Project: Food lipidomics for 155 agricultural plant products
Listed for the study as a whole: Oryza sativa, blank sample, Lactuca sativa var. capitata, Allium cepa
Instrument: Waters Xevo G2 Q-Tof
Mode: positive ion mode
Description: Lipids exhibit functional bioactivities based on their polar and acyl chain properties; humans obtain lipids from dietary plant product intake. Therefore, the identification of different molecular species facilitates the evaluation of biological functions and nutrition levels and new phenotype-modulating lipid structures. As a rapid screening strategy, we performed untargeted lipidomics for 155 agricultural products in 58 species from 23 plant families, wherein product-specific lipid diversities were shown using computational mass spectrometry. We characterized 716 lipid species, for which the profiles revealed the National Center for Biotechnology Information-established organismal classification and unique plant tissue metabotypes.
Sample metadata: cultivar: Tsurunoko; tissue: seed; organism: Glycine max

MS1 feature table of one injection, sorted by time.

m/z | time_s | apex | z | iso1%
251.130 | 777 | 5.9e2 | - | -
251.185 | 777 | 1.2e3 | - | -
129.101 | 777 | 7.5e2 | - | -
274.165 | 777 | 6.4e2 | - | -
137.098 | 777 | 5.6e2 | - | -
318.193 | 778 | 5.5e2 | - | -
288.180 | 778 | 7.1e2 | - | -
229.141 | 778 | 6.5e2 | - | -
257.141 | 778 | 5.7e2 | - | -
251.163 | 778 | 5.4e2 | - | -
260.148 | 778 | 1.3e3 | - | -
188.961 | 778 | 1.3e3 | - | -
714.503 | 778 | 1.1e3 | - | -
243.124 | 778 | 5.4e2 | - | -
237.148 | 778 | 5.4e2 | - | -
171.103 | 779 | 1.0e3 | - | -
118.072 | 779 | 8.4e2 | - | -
262.166 | 779 | 5.8e2 | - | -
228.199 | 779 | 1.0e3 | - | -
283.153 | 779 | 6.3e2 | - | -
119.091 | 779 | 6.6e2 | - | -
260.153 | 780 | 8.6e2 | - | -
187.096 | 780 | 8.5e2 | - | -
199.097 | 780 | 8.0e2 | - | -
141.097 | 780 | 7.6e2 | - | -
288.186 | 780 | 6.6e2 | - | -
139.077 | 780 | 5.8e2 | - | -
147.936 | 780 | 1.4e3 | - | -
129.104 | 780 | 1.1e3 | - | -
225.117 | 780 | 8.8e2 | - | -
225.112 | 780 | 9.5e2 | - | -
121.124 | 780 | 7.9e2 | - | -
758.566 | 780 | 7.4e2 | - | -
195.122 | 780 | 7.3e2 | - | -
179.108 | 780 | 5.6e2 | - | -
193.124 | 780 | 5.4e2 | - | -
187.129 | 780 | 8.2e2 | - | -
246.170 | 780 | 6.9e2 | - | -
269.247 | 780 | 6.1e2 | - | -
281.141 | 780 | 5.9e2 | - | -
213.148 | 781 | 6.7e2 | - | -
279.157 | 781 | 1.1e3 | - | -
229.108 | 781 | 5.5e2 | - | -
391.280 | 781 | 8.0e2 | - | -
155.106 | 781 | 8.0e2 | - | -
199.093 | 781 | 5.8e2 | - | -
185.118 | 782 | 7.3e2 | - | -
139.051 | 782 | 6.8e2 | - | -
244.156 | 782 | 6.0e2 | - | -
309.165 | 782 | 5.8e2 | - | -
211.133 | 782 | 1.5e3 | - | -
255.121 | 782 | 7.5e2 | - | -
255.159 | 782 | 1.0e3 | - | -
225.113 | 782 | 8.8e2 | - | -
239.134 | 782 | 7.2e2 | - | -
195.099 | 782 | 6.3e2 | - | -
102.092 | 783 | 8.2e2 | - | -
714.486 | 783 | 5.4e2 | - | -
253.143 | 783 | 7.9e2 | - | -
130.157 | 783 | 7.2e2 | - | -
171.152 | 783 | 9.5e2 | - | -
391.284 | 783 | 7.8e2 | - | -
274.165 | 783 | 6.5e2 | - | -
271.157 | 783 | 5.6e2 | - | -
193.143 | 783 | 9.7e2 | - | -
195.132 | 783 | 6.1e2 | - | -
244.156 | 784 | 1.0e3 | - | -
229.144 | 784 | 1.2e3 | - | -
391.278 | 784 | 1.0e3 | - | -
269.142 | 784 | 7.6e2 | - | -
155.107 | 784 | 7.1e2 | - | -
187.099 | 785 | 6.6e2 | - | -
237.151 | 785 | 6.5e2 | - | -
274.168 | 785 | 7.7e2 | - | -
188.958 | 785 | 1.6e3 | - | -
195.104 | 785 | 9.5e2 | - | -
228.195 | 785 | 1.1e3 | - | -
228.133 | 785 | 5.6e2 | - | -
137.099 | 786 | 6.0e2 | - | -
251.182 | 786 | 1.2e3 | - | -
213.113 | 786 | 9.8e2 | - | -
239.157 | 786 | 8.5e2 | - | -
197.116 | 786 | 6.4e2 | - | -
188.962 | 786 | 1.0e3 | - | -
111.083 | 786 | 5.7e2 | - | -
253.146 | 786 | 8.1e2 | - | -
283.155 | 786 | 6.2e2 | - | -
255.124 | 786 | 6.0e2 | - | -
129.104 | 787 | 8.3e2 | - | -
123.117 | 787 | 6.4e2 | - | -
243.123 | 787 | 8.2e2 | - | -
274.160 | 787 | 7.6e2 | - | -
182.194 | 787 | 6.8e2 | - | -
173.120 | 787 | 5.9e2 | - | -
155.108 | 788 | 1.3e3 | - | -
170.128 | 788 | 1.3e3 | - | -
171.149 | 788 | 1.1e3 | - | -
272.149 | 788 | 7.0e2 | - | -
139.049 | 788 | 6.6e2 | - | -
269.136 | 788 | 6.3e2 | - | -
101.060 | 788 | 6.0e2 | - | -
181.123 | 788 | 5.4e2 | - | -
209.120 | 788 | 1.2e3 | - | -
102.091 | 788 | 7.4e2 | - | -
115.079 | 788 | 6.6e2 | - | -
195.104 | 788 | 6.2e2 | - | -
279.163 | 788 | 5.5e2 | - | -
228.199 | 788 | 1.2e3 | - | -
229.137 | 788 | 7.3e2 | - | -
239.162 | 788 | 5.7e2 | - | -
201.116 | 788 | 7.2e2 | - | -
223.133 | 788 | 6.5e2 | - | -
105.955 | 789 | 9.3e2 | - | -
267.155 | 789 | 7.1e2 | - | -
262.165 | 789 | 6.1e2 | - | -
255.162 | 789 | 8.2e2 | - | -
241.145 | 789 | 6.5e2 | - | -
164.960 | 789 | 6.0e2 | - | -
213.153 | 789 | 5.4e2 | - | -
123.082 | 790 | 1.3e3 | - | -
201.113 | 790 | 8.9e2 | - | -
199.097 | 790 | 6.9e2 | - | -
145.987 | 791 | 7.4e2 | - | -
195.138 | 791 | 5.9e2 | - | -
260.153 | 792 | 9.6e2 | - | -
228.196 | 792 | 6.3e2 | - | -
229.149 | 792 | 6.1e2 | - | -
225.114 | 792 | 1.2e3 | - | -
130.160 | 792 | 6.8e2 | - | -
257.141 | 792 | 5.5e2 | - | -
193.121 | 793 | 1.0e3 | - | -
255.154 | 793 | 1.1e3 | - | -
245.141 | 793 | 1.0e3 | - | -
253.142 | 793 | 1.0e3 | - | -
246.172 | 793 | 9.1e2 | - | -
269.142 | 793 | 6.1e2 | - | -
246.129 | 793 | 5.8e2 | - | -
285.173 | 793 | 5.8e2 | - | -
244.155 | 793 | 8.5e2 | - | -
251.189 | 793 | 7.7e2 | - | -
137.098 | 793 | 6.6e2 | - | -
253.144 | 794 | 8.7e2 | - | -
151.116 | 794 | 5.7e2 | - | -
195.099 | 794 | 5.5e2 | - | -
157.087 | 795 | 1.2e3 | - | -
211.099 | 795 | 8.2e2 | - | -
134.118 | 795 | 6.6e2 | - | -
129.101 | 795 | 7.5e2 | - | -
269.168 | 795 | 7.3e2 | - | -
187.097 | 795 | 6.6e2 | - | -
262.166 | 795 | 6.0e2 | - | -
139.049 | 796 | 9.2e2 | - | -
185.114 | 796 | 8.5e2 | - | -
239.127 | 796 | 6.4e2 | - | -
111.082 | 796 | 1.2e3 | - | -
119.089 | 796 | 9.8e2 | - | -
391.274 | 796 | 7.3e2 | - | -
257.136 | 796 | 5.8e2 | - | -
103.956 | 797 | 2.1e3 | - | -
183.102 | 797 | 1.8e3 | - | -
251.185 | 797 | 1.1e3 | - | -
145.984 | 797 | 8.6e2 | - | -
229.142 | 797 | 1.1e3 | - | -
269.138 | 797 | 7.7e2 | - | -
187.133 | 797 | 6.2e2 | - | -
213.113 | 798 | 1.4e3 | - | -
153.092 | 798 | 7.2e2 | - | -
153.094 | 798 | 6.5e2 | - | -
213.116 | 798 | 1.1e3 | - | -
244.158 | 798 | 1.0e3 | - | -
225.110 | 799 | 1.1e3 | - | -
245.139 | 799 | 9.0e2 | - | -
239.133 | 799 | 5.7e2 | - | -
185.118 | 799 | 9.4e2 | - | -
228.189 | 800 | 7.8e2 | - | -
105.956 | 800 | 7.5e2 | - | -
190.958 | 800 | 1.4e3 | - | -
258.173 | 800 | 7.6e2 | - | -
241.149 | 800 | 6.4e2 | - | -
267.158 | 800 | 6.3e2 | - | -
123.081 | 800 | 9.2e2 | - | -
193.127 | 800 | 7.7e2 | - | -
265.110 | 800 | 7.2e2 | - | -
139.052 | 800 | 7.1e2 | - | -
169.122 | 800 | 6.8e2 | - | -
167.107 | 801 | 8.9e2 | - | -
179.111 | 801 | 6.5e2 | - | -
171.101 | 801 | 1.1e3 | - | -
274.167 | 801 | 1.0e3 | - | -
115.076 | 801 | 7.8e2 | - | -
217.107 | 801 | 6.7e2 | - | -
255.122 | 801 | 5.6e2 | - | -
153.091 | 801 | 1.2e3 | - | -
171.151 | 801 | 9.3e2 | - | -
185.076 | 802 | 8.9e2 | - | -
151.097 | 802 | 8.0e2 | - | -
195.103 | 802 | 7.7e2 | - | -
103.959 | 803 | 1.3e3 | - | -
318.182 | 803 | 1.1e3 | - | -
244.153 | 803 | 8.4e2 | - | -
211.098 | 803 | 8.2e2 | - | -
246.170 | 803 | 8.2e2 | - | -
201.114 | 803 | 1.3e3 | - | -
141.094 | 803 | 8.1e2 | - | -
215.131 | 803 | 7.2e2 | - | -
279.158 | 803 | 6.1e2 | - | -
127.076 | 803 | 5.7e2 | - | -
211.131 | 803 | 1.8e3 | - | -
139.076 | 803 | 1.4e3 | - | -
255.159 | 803 | 1.1e3 | - | -
225.107 | 803 | 1.1e3 | - | -
228.197 | 803 | 7.7e2 | - | -
213.148 | 803 | 6.7e2 | - | -
134.117 | 803 | 6.4e2 | - | -
255.123 | 804 | 6.9e2 | - | -
251.182 | 804 | 1.1e3 | - | -
187.097 | 804 | 9.9e2 | - | -
245.133 | 804 | 8.0e2 | - | -
237.152 | 804 | 7.9e2 | - | -
391.276 | 804 | 6.2e2 | - | -
241.105 | 804 | 5.7e2 | - | -
170.087 | 804 | 5.6e2 | - | -
195.140 | 804 | 5.5e2 | - | -
145.986 | 804 | 6.4e2 | - | -
185.082 | 804 | 6.3e2 | - | -
267.159 | 804 | 5.8e2 | - | -
151.104 | 804 | 5.5e2 | - | -
145.989 | 805 | 9.4e2 | - | -
239.128 | 805 | 8.9e2 | - | -
195.121 | 805 | 8.0e2 | - | -
165.093 | 805 | 5.7e2 | - | -
253.141 | 805 | 8.5e2 | - | -
269.180 | 805 | 6.9e2 | - | -
285.169 | 805 | 5.4e2 | - | -
260.151 | 805 | 1.3e3 | - | -
165.089 | 805 | 6.5e2 | - | -
304.176 | 805 | 5.9e2 | - | -
288.183 | 806 | 9.2e2 | - | -
234.134 | 806 | 8.4e2 | - | -
258.118 | 806 | 6.3e2 | - | -
156.076 | 806 | 6.1e2 | - | -
391.291 | 806 | 5.5e2 | - | -
137.098 | 806 | 6.8e2 | - | -
181.082 | 806 | 6.4e2 | - | -
141.090 | 806 | 1.0e3 | - | -
257.139 | 806 | 5.9e2 | - | -
211.099 | 807 | 1.2e3 | - | -
123.083 | 807 | 1.1e3 | 1 | 18
267.116 | 807 | 8.6e2 | - | -
171.100 | 807 | 1.0e3 | - | -
197.118 | 807 | 8.5e2 | - | -
199.099 | 807 | 7.4e2 | - | -
123.081 | 807 | 1.2e3 | 1 | 16
167.108 | 807 | 1.2e3 | - | -
239.158 | 807 | 9.3e2 | - | -
220.152 | 807 | 6.9e2 | - | -
253.185 | 807 | 7.8e2 | - | -
130.157 | 808 | 9.7e2 | - | -
239.129 | 808 | 9.7e2 | - | -
262.167 | 808 | 6.4e2 | - | -
187.097 | 808 | 6.3e2 | - | -
276.141 | 808 | 6.5e2 | - | -
283.148 | 808 | 6.5e2 | - | -
228.194 | 808 | 1.1e3 | - | -
195.136 | 808 | 8.9e2 | - | -
245.133 | 808 | 6.6e2 | - | -
111.082 | 808 | 6.2e2 | - | -
157.084 | 809 | 1.0e3 | - | -
253.144 | 809 | 1.0e3 | - | -
243.122 | 809 | 7.6e2 | - | -
105.951 | 809 | 7.3e2 | - | -
183.137 | 809 | 6.1e2 | - | -
209.152 | 809 | 5.8e2 | - | -
155.108 | 809 | 1.3e3 | - | -
195.123 | 809 | 6.9e2 | - | -
239.122 | 809 | 5.4e2 | - | -
171.104 | 809 | 9.8e2 | - | -
179.107 | 809 | 5.9e2 | - | -
262.162 | 810 | 8.5e2 | - | -
153.092 | 810 | 6.4e2 | - | -
211.133 | 810 | 2.2e3 | - | -
213.113 | 810 | 1.3e3 | - | -
225.148 | 810 | 7.6e2 | - | -
271.152 | 810 | 7.2e2 | - | -
225.113 | 810 | 9.7e2 | - | -
213.150 | 810 | 9.4e2 | 1 | 21
269.138 | 810 | 8.4e2 | - | -
113.061 | 810 | 6.7e2 | - | -
269.178 | 810 | 5.7e2 | - | -
167.107 | 811 | 9.5e2 | - | -
183.102 | 811 | 1.8e3 | - | -
274.164 | 811 | 1.1e3 | - | -
228.196 | 811 | 1.1e3 | - | -
151.100 | 811 | 5.7e2 | - | -
255.123 | 811 | 9.2e2 | - | -
251.168 | 811 | 7.3e2 | - | -
209.118 | 812 | 1.2e3 | 1 | 22
246.171 | 812 | 1.1e3 | - | -
115.075 | 812 | 8.0e2 | - | -
216.120 | 812 | 5.9e2 | - | -
285.171 | 812 | 5.7e2 | - | -
185.117 | 812 | 8.8e2 | - | -
119.091 | 812 | 8.8e2 | - | -
241.145 | 812 | 6.8e2 | - | -
103.959 | 813 | 9.6e2 | - | -
139.050 | 813 | 9.5e2 | - | -
220.155 | 813 | 7.5e2 | - | -
225.110 | 813 | 7.1e2 | - | -
239.126 | 813 | 6.9e2 | - | -
201.115 | 813 | 1.1e3 | - | -
267.121 | 813 | 1.0e3 | - | -
194.123 | 813 | 5.8e2 | - | -
221.152 | 813 | 5.7e2 | - | -
267.158 | 813 | 1.1e3 | - | -
105.955 | 813 | 6.7e2 | - | -
225.149 | 814 | 6.5e2 | - | -
185.082 | 814 | 5.5e2 | - | -
269.138 | 814 | 1.1e3 | - | -
327.003 | 814 | 6.2e2 | - | -
272.150 | 814 | 6.2e2 | - | -
229.137 | 814 | 6.1e2 | - | -
199.135 | 814 | 5.8e2 | - | -
115.078 | 814 | 8.8e2 | - | -
283.151 | 814 | 8.6e2 | - | -
243.121 | 814 | 6.5e2 | - | -
195.123 | 814 | 9.1e2 | - | -
223.136 | 814 | 6.8e2 | - | -
391.282 | 814 | 6.0e2 | - | -
244.153 | 815 | 1.0e3 | 1 | 28
139.046 | 815 | 7.7e2 | - | -
288.180 | 815 | 9.7e2 | - | -
229.148 | 815 | 1.0e3 | - | -
185.118 | 815 | 1.0e3 | - | -
246.175 | 815 | 6.8e2 | - | -
111.081 | 815 | 6.6e2 | - | -
101.061 | 815 | 6.1e2 | - | -
151.096 | 815 | 5.4e2 | - | -
151.099 | 816 | 7.6e2 | - | -
239.132 | 816 | 1.4e3 | - | -
183.105 | 816 | 1.3e3 | - | -
239.161 | 816 | 1.2e3 | - | -
195.101 | 816 | 7.8e2 | - | -
272.147 | 816 | 1.0e3 | - | -
244.156 | 816 | 7.8e2 | - | -
171.152 | 816 | 7.0e2 | - | -
179.108 | 816 | 6.2e2 | - | -
204.124 | 816 | 5.5e2 | - | -
302.189 | 817 | 9.9e2 | - | -
153.090 | 817 | 8.8e2 | - | -
267.122 | 817 | 6.4e2 | - | -
276.182 | 817 | 5.6e2 | - | -
239.127 | 817 | 9.9e2 | - | -
169.123 | 817 | 9.0e2 | - | -
167.073 | 817 | 6.3e2 | - | -
267.159 | 817 | 5.7e2 | - | -
179.113 | 817 | 1.1e3 | - | -
246.170 | 818 | 9.9e2 | - | -
151.113 | 818 | 6.0e2 | - | -
244.159 | 818 | 9.0e2 | - | -
229.107 | 818 | 8.0e2 | - | -
279.161 | 818 | 7.7e2 | - | -
193.123 | 818 | 5.5e2 | - | -
229.144 | 818 | 1.6e3 | 1 | 17
235.129 | 818 | 8.8e2 | - | -
167.108 | 818 | 1.2e3 | - | -
269.142 | 818 | 1.1e3 | - | -
274.163 | 818 | 8.5e2 | - | -
253.184 | 818 | 6.6e2 | - | -
257.139 | 818 | 5.8e2 | - | -
255.158 | 819 | 1.1e3 | - | -
153.092 | 819 | 1.0e3 | - | -
229.099 | 819 | 6.6e2 | - | -
267.122 | 819 | 6.0e2 | - | -
251.118 | 819 | 9.4e2 | - | -
228.197 | 819 | 1.3e3 | - | -
171.102 | 819 | 1.1e3 | - | -
213.153 | 819 | 6.4e2 | - | -
243.122 | 819 | 6.6e2 | - | -
187.098 | 819 | 6.5e2 | - | -
129.107 | 819 | 6.1e2 | - | -
245.141 | 820 | 7.4e2 | - | -
213.116 | 820 | 7.5e2 | - | -
255.195 | 820 | 6.1e2 | - | -
170.131 | 820 | 1.3e3 | - | -
179.105 | 820 | 7.8e2 | - | -
225.182 | 820 | 6.0e2 | - | -
227.201 | 820 | 5.5e2 | - | -
269.138 | 820 | 1.1e3 | - | -
228.191 | 820 | 1.1e3 | - | -
171.150 | 820 | 1.0e3 | - | -
137.097 | 820 | 9.7e2 | - | -
211.172 | 820 | 6.9e2 | - | -
195.105 | 820 | 6.5e2 | - | -
259.156 | 820 | 5.4e2 | - | -
190.954 | 821 | 8.7e2 | - | -
269.173 | 821 | 7.8e2 | - | -
295.199 | 821 | 5.5e2 | - | -
243.124 | 821 | 7.9e2 | - | -
187.130 | 821 | 5.6e2 | - | -
183.102 | 821 | 1.9e3 | - | -
